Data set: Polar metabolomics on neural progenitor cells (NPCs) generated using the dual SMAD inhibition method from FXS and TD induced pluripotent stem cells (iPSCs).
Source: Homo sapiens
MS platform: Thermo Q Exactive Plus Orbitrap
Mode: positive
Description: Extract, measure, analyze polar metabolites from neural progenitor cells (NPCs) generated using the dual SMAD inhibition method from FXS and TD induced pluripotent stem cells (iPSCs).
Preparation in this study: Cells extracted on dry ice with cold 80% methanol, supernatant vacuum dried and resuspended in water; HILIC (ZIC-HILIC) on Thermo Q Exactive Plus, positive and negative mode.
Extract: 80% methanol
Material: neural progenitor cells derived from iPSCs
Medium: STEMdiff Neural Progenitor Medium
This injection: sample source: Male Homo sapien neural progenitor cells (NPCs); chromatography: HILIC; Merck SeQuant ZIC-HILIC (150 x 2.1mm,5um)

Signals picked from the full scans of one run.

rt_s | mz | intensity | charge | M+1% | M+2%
575 | 205.086 | 6.0e4 | - | - | -
575 | 150.091 | 4.6e4 | - | - | -
575 | 186.008 | 4.0e4 | - | - | -
575 | 134.081 | 3.9e4 | - | - | -
575 | 152.107 | 3.9e4 | - | - | -
576 | 209.059 | 2.1e5 | - | - | -
576 | 182.093 | 6.1e4 | - | - | -
576 | 493.854 | 6.0e4 | - | - | -
576 | 123.081 | 5.6e4 | - | - | -
576 | 99.044 | 4.9e4 | - | - | -
576 | 359.931 | 4.6e4 | - | - | -
578 | 248.076 | 2.3e5 | - | - | -
578 | 134.027 | 7.8e4 | - | - | -
578 | 152.071 | 6.6e4 | - | - | -
578 | 117.066 | 6.2e4 | - | - | -
578 | 188.129 | 5.4e4 | - | - | -
578 | 185.117 | 4.7e4 | - | - | -
578 | 500.023 | 4.4e4 | - | - | -
578 | 171.157 | 3.8e4 | - | - | -
579 | 460.824 | 2.0e5 | - | - | -
579 | 396.861 | 1.5e5 | - | - | -
579 | 127.050 | 5.5e4 | - | - | -
579 | 304.161 | 5.1e4 | - | - | -
579 | 313.176 | 4.7e4 | - | - | -
579 | 144.077 | 4.2e4 | - | - | -
579 | 109.065 | 3.9e4 | - | - | -
579 | 476.798 | 3.9e4 | - | - | -
579 | 312.167 | 3.9e4 | - | - | -
581 | 319.072 | 5.5e5 | 1 | 8 | -
581 | 341.054 | 8.0e4 | - | - | -
581 | 171.005 | 5.7e4 | - | - | -
581 | 267.064 | 5.1e4 | - | - | -
581 | 680.724 | 4.3e4 | - | - | -
581 | 122.097 | 4.2e4 | - | - | -
581 | 600.757 | 4.1e4 | - | - | -
581 | 532.439 | 3.8e4 | - | - | -
582 | 245.056 | 1.4e5 | - | - | -
582 | 498.809 | 1.0e5 | - | - | -
582 | 198.112 | 6.1e4 | - | - | -
582 | 261.037 | 5.8e4 | - | - | -
582 | 167.082 | 5.6e4 | - | - | -
582 | 96.056 | 5.3e4 | - | - | -
582 | 452.843 | 4.5e4 | - | - | -
582 | 113.060 | 4.1e4 | - | - | -
584 | 256.928 | 4.2e5 | - | - | -
584 | 358.876 | 2.9e5 | - | - | -
584 | 112.051 | 2.7e5 | - | - | -
584 | 206.055 | 7.8e4 | - | - | -
584 | 240.925 | 5.1e4 | - | - | -
584 | 183.149 | 3.8e4 | - | - | -
584 | 275.934 | 3.7e4 | - | - | -
584 | 141.091 | 3.4e4 | - | - | -
585 | 278.910 | 2.3e5 | - | - | -
585 | 346.041 | 1.8e5 | - | - | -
585 | 436.866 | 1.5e5 | - | - | -
585 | 250.086 | 1.4e5 | - | - | -
585 | 456.840 | 1.1e5 | - | - | -
585 | 316.894 | 9.4e4 | - | - | -
585 | 292.103 | 8.7e4 | - | - | -
585 | 469.049 | 7.0e4 | - | - | -
585 | 394.091 | 7.0e4 | - | - | -
585 | 219.005 | 5.8e4 | - | - | -
585 | 181.122 | 5.0e4 | - | - | -
586 | 380.858 | 1.6e5 | - | - | -
586 | 277.103 | 9.3e4 | - | - | -
586 | 418.843 | 8.1e4 | - | - | -
586 | 411.114 | 6.3e4 | - | - | -
586 | 300.892 | 5.6e4 | - | - | -
586 | 436.342 | 5.6e4 | - | - | -
586 | 166.123 | 4.1e4 | - | - | -
586 | 168.138 | 3.7e4 | - | - | -
588 | 262.139 | 7.8e4 | - | - | -
589 | 205.082 | 2.1e5 | - | - | -
589 | 273.037 | 2.0e5 | - | - | -
589 | 220.118 | 9.6e4 | - | - | -
589 | 209.154 | 4.5e4 | - | - | -
591 | 461.187 | 1.1e5 | - | - | -
591 | 200.201 | 6.5e4 | - | - | -
591 | 383.217 | 5.8e4 | - | - | -
591 | 146.154 | 4.2e4 | - | - | -
592 | 220.009 | 2.1e5 | - | - | -
592 | 408.272 | 9.3e4 | - | - | -
592 | 104.097 | 8.5e4 | - | - | -
592 | 336.105 | 8.0e4 | - | - | -
592 | 143.118 | 7.0e4 | - | - | -
592 | 111.044 | 5.3e4 | - | - | -
593 | 747.908 | 1.2e5 | - | - | -
593 | 214.099 | 8.1e4 | - | - | -
593 | 647.936 | 6.2e4 | - | - | -
593 | 727.925 | 5.3e4 | - | - | -
593 | 126.128 | 4.5e4 | - | - | -
595 | 627.949 | 4.7e5 | 1 | 26 | 20
595 | 567.970 | 1.7e5 | - | - | -
595 | 553.061 | 1.3e5 | - | - | -
595 | 348.070 | 7.8e4 | - | - | -
595 | 115.050 | 6.2e4 | - | - | -
595 | 450.067 | 5.9e4 | - | - | -
595 | 424.192 | 5.5e4 | - | - | -
595 | 358.233 | 5.4e4 | - | - | -
595 | 298.059 | 5.0e4 | - | - | -
